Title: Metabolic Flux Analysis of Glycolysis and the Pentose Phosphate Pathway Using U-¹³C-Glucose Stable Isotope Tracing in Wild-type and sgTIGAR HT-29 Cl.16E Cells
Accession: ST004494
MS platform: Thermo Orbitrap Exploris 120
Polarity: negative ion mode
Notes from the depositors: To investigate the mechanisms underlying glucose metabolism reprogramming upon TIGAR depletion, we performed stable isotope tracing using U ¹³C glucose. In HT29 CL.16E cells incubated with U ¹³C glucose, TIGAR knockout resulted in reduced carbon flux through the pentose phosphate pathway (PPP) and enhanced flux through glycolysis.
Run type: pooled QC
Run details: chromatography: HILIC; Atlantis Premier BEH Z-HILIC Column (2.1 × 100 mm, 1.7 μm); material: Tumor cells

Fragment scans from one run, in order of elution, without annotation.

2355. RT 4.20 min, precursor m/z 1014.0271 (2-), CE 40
59.0139 43
141.0172 90
201.0721 29
202.0788 100
203.0869 82
246.9816 48
305.0229 15
328.9853 28
387.0285 13
410.9875 22

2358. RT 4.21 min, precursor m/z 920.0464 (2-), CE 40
59.0139 38
141.0170 68
201.0723 29
202.0788 100
203.0871 83
223.0203 8
305.0235 15
387.0264 11
469.0316 8
551.0350 6

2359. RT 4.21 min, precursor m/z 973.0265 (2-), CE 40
59.0139 33
141.0171 81
201.0719 31
202.0788 100
203.0870 89
246.9811 34
305.0226 16
328.9845 25
387.0267 9
410.9905 19

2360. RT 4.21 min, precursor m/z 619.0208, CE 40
59.0138 81
127.0014 62
141.0170 95
201.0721 32
202.0788 100
203.0873 94
209.0050 14
223.0200 14
291.0085 24
305.0233 10

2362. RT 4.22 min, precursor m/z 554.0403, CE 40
59.0139 71
60.0173 13
61.9884 17
141.0171 64
142.0202 29
143.0216 25
143.9916 13
201.0715 35
202.0788 100
203.0871 88

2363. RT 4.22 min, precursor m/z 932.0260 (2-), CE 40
59.0139 20
141.0169 39
201.0713 35
202.0788 100
203.0867 90
223.0202 4
246.9808 20
305.0232 6
328.9826 11
410.9871 7

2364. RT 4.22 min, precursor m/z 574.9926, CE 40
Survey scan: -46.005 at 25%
59.0139 75
141.0171 72
164.9785 3
182.9896 5
201.0717 24
202.0788 77
203.0870 66
246.9815 100
328.9846 91
410.9884 15

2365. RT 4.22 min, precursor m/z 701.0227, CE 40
59.0139 63
127.0014 51
141.0171 90
201.0718 36
202.0788 100
203.0870 88
209.0048 9
223.0194 12
291.0075 21
305.0235 18

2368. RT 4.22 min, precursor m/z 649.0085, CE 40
59.0139 78
140.9963 2
141.0171 100
201.0714 32
202.0788 86
203.0871 75
219.0825 2
223.0199 19
305.0234 25
387.0248 4

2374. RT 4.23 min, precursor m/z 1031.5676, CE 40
59.0139 16
116.9725 4
118.0508 3
141.0170 28
201.0713 33
202.0788 100
203.0871 82
223.0197 4
305.0236 4
387.0273 5

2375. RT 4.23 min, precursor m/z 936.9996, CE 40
59.0140 9
116.9725 35
141.0169 19
201.0717 29
202.0788 100
203.0871 92
280.9783 9
305.0247 5
362.9818 15
444.9828 8

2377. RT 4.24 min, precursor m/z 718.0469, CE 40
59.0139 85
60.0172 14
141.0170 100
142.0205 37
143.0215 28
201.0715 30
202.0788 83
203.0870 77
305.0221 16
306.0275 17

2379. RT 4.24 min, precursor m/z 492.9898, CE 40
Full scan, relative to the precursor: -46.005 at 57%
59.0139 61
141.0172 50
182.9891 3
201.0500 3
201.0716 35
202.0788 100
203.0870 79
246.9815 69
247.0139 3
328.9844 62

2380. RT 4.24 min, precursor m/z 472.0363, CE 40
59.0139 40
60.0173 10
61.9885 15
141.0171 33
142.0204 18
143.0214 15
143.9917 11
201.0717 35
202.0788 100
203.0870 88

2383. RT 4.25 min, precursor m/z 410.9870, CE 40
59.0139 81
141.0171 53
182.9894 4
201.0714 29
202.0788 100
202.9780 3
203.0871 88
246.9814 84
247.0140 4
328.9855 17

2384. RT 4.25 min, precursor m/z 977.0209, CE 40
59.0139 29
141.0171 54
201.0712 37
202.0788 100
202.9773 3
203.0871 82
223.0210 8
305.0233 14
387.0266 17
469.0283 8

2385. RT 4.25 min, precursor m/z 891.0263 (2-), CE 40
59.0138 14
91.1188 3
141.0171 19
201.0714 34
202.0788 100
203.0867 93
246.9819 10
305.0236 4
328.9843 6
410.9898 4

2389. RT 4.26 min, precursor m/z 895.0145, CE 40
59.0139 61
141.0172 100
201.0717 29
202.0788 90
203.0873 76
223.0200 14
296.1012 3
305.0228 33
387.0263 27
469.0250 3

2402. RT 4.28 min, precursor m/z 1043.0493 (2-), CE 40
59.0139 29
141.0171 100
202.0788 13
203.0869 12
223.0202 15
305.0235 18
387.0265 24
469.0294 18
551.0326 12
633.0363 5

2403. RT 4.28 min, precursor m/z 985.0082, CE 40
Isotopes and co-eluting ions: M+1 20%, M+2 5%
59.0139 27
141.0171 59
202.0788 21
203.0867 17
246.9814 100
328.9847 56
410.9879 43
492.9905 28
574.9932 29
656.9965 12

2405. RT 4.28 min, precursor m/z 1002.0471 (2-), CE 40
59.0139 38
141.0170 100
201.0721 10
202.0788 33
203.0872 28
223.0197 17
305.0236 21
387.0266 16
469.0302 11
551.0276 6

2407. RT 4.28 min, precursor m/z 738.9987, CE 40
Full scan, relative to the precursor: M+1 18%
59.0139 43
141.0171 63
164.9783 3
201.0717 5
202.0788 16
203.0872 14
246.9813 100
328.9848 55
410.9876 68
492.9901 10

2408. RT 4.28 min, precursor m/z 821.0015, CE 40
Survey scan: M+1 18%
59.0139 37
141.0172 58
201.0717 5
202.0788 16
203.0872 13
246.9815 100
328.9847 40
410.9877 66
492.9909 18
574.9945 7

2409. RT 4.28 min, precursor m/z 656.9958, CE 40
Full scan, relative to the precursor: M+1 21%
59.0139 53
141.0170 71
164.9783 3
182.9890 4
201.0713 8
202.0788 21
203.0870 17
246.9813 100
328.9845 82
410.9875 50

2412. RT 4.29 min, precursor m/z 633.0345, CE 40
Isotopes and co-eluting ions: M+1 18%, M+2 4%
59.0139 55
141.0170 100
201.0715 5
202.0788 14
203.0867 14
223.0201 17
305.0233 23
387.0252 5

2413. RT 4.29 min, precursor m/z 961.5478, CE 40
59.0139 42
141.0171 100
201.0715 7
202.0788 19
203.0872 16
223.0203 12
305.0235 26
387.0265 28
469.0281 10
551.0279 3

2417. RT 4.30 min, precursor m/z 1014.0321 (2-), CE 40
59.0139 51
141.0171 100
201.0714 24
202.0788 96
203.0870 72
223.0211 9
246.9816 46
305.0225 14
328.9849 37
410.9873 21

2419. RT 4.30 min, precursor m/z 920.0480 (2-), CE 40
59.0140 25
141.0169 56
201.0714 28
202.0558 7
202.0788 100
203.0870 85
223.0204 7
305.0247 9
387.0267 9
469.0322 5

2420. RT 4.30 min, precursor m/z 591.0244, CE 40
59.0139 60
141.0171 83
201.0715 32
202.0788 100
203.0868 96
223.0212 13
246.9822 5
263.0128 9
305.0244 6
345.0174 6

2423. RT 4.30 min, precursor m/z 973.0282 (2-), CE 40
59.0140 39
141.0172 85
201.0717 28
202.0788 100
203.0873 81
223.0216 9
246.9811 40
305.0253 14
328.9844 25
410.9874 15

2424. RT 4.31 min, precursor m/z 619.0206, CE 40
59.0139 49
127.0013 41
141.0171 64
201.0720 27
202.0788 100
203.0866 85
209.0048 9
223.0201 10
291.0100 12
305.0237 9

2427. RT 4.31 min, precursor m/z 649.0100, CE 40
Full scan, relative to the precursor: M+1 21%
59.0139 70
141.0171 100
201.0714 12
202.0788 41
203.0871 31
223.0203 18
305.0229 25
387.0263 4

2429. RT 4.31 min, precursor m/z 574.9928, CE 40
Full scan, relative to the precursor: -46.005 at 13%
59.0139 72
141.0170 77
182.9893 5
201.0714 13
202.0788 34
203.0871 35
246.9812 100
328.9335 3
328.9845 92
410.9878 16

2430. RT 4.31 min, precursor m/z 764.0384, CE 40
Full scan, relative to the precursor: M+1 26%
59.0140 46
108.0125 32
141.0169 80
190.0158 19
201.0714 32
202.0788 100
203.0868 87
223.0207 14
305.0227 21
354.0238 16

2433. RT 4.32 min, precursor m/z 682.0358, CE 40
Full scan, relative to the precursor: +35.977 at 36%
59.0140 36
108.0126 31
141.0171 61
190.0159 19
201.0718 29
202.0788 100
203.0870 86
223.0208 11
305.0249 8
354.0223 8

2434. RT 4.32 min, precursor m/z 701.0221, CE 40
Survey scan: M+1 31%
59.0139 76
127.0014 36
141.0172 83
201.0717 30
202.0788 100
203.0868 97
223.0209 14
291.0076 24
305.0226 22
373.0105 12

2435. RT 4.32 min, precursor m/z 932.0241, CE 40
59.0138 33
141.0170 43
201.0713 30
202.0788 100
203.0870 94
223.0193 7
246.9811 26
305.0220 6
328.9849 16
410.9868 8

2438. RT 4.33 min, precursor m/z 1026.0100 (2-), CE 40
59.0139 33
141.0172 61
201.0720 36
202.0788 100
203.0870 97
223.0200 7
270.9441 10
352.9453 17
434.9468 12
516.9504 8

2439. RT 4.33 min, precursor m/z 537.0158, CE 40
59.0139 50
127.0017 42
141.0171 51
201.0716 30
202.0788 100
203.0870 98
209.0051 11
223.0202 7
291.0068 8
305.0255 6

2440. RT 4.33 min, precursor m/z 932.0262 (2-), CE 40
59.0139 34
141.0169 54
201.0716 30
202.0788 100
203.0869 88
223.0208 7
246.9813 21
305.0234 9
328.9845 20
410.9880 6

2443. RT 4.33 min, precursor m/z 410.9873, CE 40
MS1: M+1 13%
59.0139 100
141.0171 74
182.9893 6
201.0720 18
202.0788 63
203.0870 49
246.9815 98
247.0140 4
328.9851 18

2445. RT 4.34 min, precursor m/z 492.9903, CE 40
59.0139 83
141.0172 80
164.9791 3
182.9893 6
201.0719 24
202.0788 75
203.0870 60
246.9814 100
328.9848 71
410.9914 3

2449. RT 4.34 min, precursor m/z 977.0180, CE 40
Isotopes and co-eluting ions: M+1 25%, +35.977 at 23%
59.0139 46
141.0171 98
201.0716 29
202.0788 100
203.0867 86
223.0204 10
305.0237 22
387.0267 31
469.0298 10
618.4241 3

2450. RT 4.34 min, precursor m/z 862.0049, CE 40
59.0139 32
124.0012 6
141.0173 27
188.9381 3
201.0715 35
202.0788 100
203.0869 86
270.9443 11
352.9461 10
434.9512 9

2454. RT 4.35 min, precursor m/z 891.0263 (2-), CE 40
59.0138 16
141.0170 25
201.0713 37
202.0788 100
203.0867 88
246.9817 11
305.0225 4
328.9853 6
410.9867 5
599.4584 4

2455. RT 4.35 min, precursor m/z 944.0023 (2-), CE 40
59.0139 29
124.0015 6
141.0170 39
201.0718 38
202.0788 100
203.0869 89
270.9418 14
352.9473 16
434.9444 13
516.9532 8

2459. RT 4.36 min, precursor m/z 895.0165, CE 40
59.0139 56
141.0171 100
201.0715 25
202.0788 84
203.0869 75
223.0200 12
305.0239 31
387.0274 25
469.0322 6
551.0441 3

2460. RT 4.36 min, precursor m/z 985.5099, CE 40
59.0139 35
141.0171 68
202.0788 33
203.0873 28
246.9813 100
328.9846 59
410.9877 40
492.9905 26
574.9927 23
656.9971 11

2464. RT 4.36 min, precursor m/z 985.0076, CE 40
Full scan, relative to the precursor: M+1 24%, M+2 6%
59.0139 33
141.0171 64
202.0788 25
203.0872 22
246.9814 100
328.9846 53
410.9875 43
492.9913 27
574.9941 30
656.9985 11

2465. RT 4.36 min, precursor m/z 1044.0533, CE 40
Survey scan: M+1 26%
59.0139 54
141.0170 100
142.0204 15
202.0788 27
203.0868 26
223.0204 12
305.0233 18
387.0265 23
388.0305 12
469.0305 11

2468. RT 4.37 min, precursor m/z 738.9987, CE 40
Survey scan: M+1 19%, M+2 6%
59.0139 43
141.0170 64
164.9780 4
201.0714 7
202.0788 23
203.0869 18
246.9813 100
328.9846 52
410.9875 65
492.9913 8

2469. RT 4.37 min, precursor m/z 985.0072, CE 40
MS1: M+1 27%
59.0139 52
141.0170 82
201.0717 32
202.0788 87
203.0867 81
246.9812 100
247.9846 26
328.9845 48
329.9876 21
410.9880 37

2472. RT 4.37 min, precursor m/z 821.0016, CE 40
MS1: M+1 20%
59.0139 40
141.0170 65
201.0712 7
202.0788 22
203.0867 18
246.9812 100
328.9844 45
410.9874 73
492.9898 23
574.9939 8

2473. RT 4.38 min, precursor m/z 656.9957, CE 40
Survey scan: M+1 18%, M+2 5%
59.0139 58
141.0170 70
164.9783 3
182.9890 4
201.0712 7
202.0788 24
203.0869 21
246.9812 100
328.9844 77
410.9872 46

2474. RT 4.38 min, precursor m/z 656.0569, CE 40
59.0138 56
141.0170 78
164.0389 35
201.0721 23
202.0788 100
203.0870 71
223.0204 10
246.0421 20
246.9816 9
328.9839 7

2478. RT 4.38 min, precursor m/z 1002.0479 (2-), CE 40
59.0140 25
141.0171 76
201.0720 28
202.0788 100
203.0871 93
223.0203 9
246.9827 11
305.0242 17
328.9828 7
387.0278 11

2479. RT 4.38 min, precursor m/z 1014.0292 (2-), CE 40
59.0139 25
141.0168 44
201.0720 31
202.0788 100
203.0865 90
223.0210 4
246.9805 18
305.0233 8
328.9856 11
410.9869 11

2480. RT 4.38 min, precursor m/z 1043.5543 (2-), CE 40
59.0139 33
141.0170 100
201.0713 8
202.0788 20
203.0872 19
223.0201 15
305.0233 16
387.0263 27
469.0296 16
551.0343 11

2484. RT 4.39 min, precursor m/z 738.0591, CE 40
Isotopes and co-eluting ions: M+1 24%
59.0138 66
141.0170 100
164.0387 32
201.0717 29
202.0788 92
203.0868 79
246.0419 16
246.9810 25
305.0226 18
410.9850 16

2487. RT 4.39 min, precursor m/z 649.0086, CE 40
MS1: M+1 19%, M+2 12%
59.0139 66
141.0171 100
201.0716 12
202.0788 41
203.0866 34
223.0203 20
305.0234 24
387.0260 5
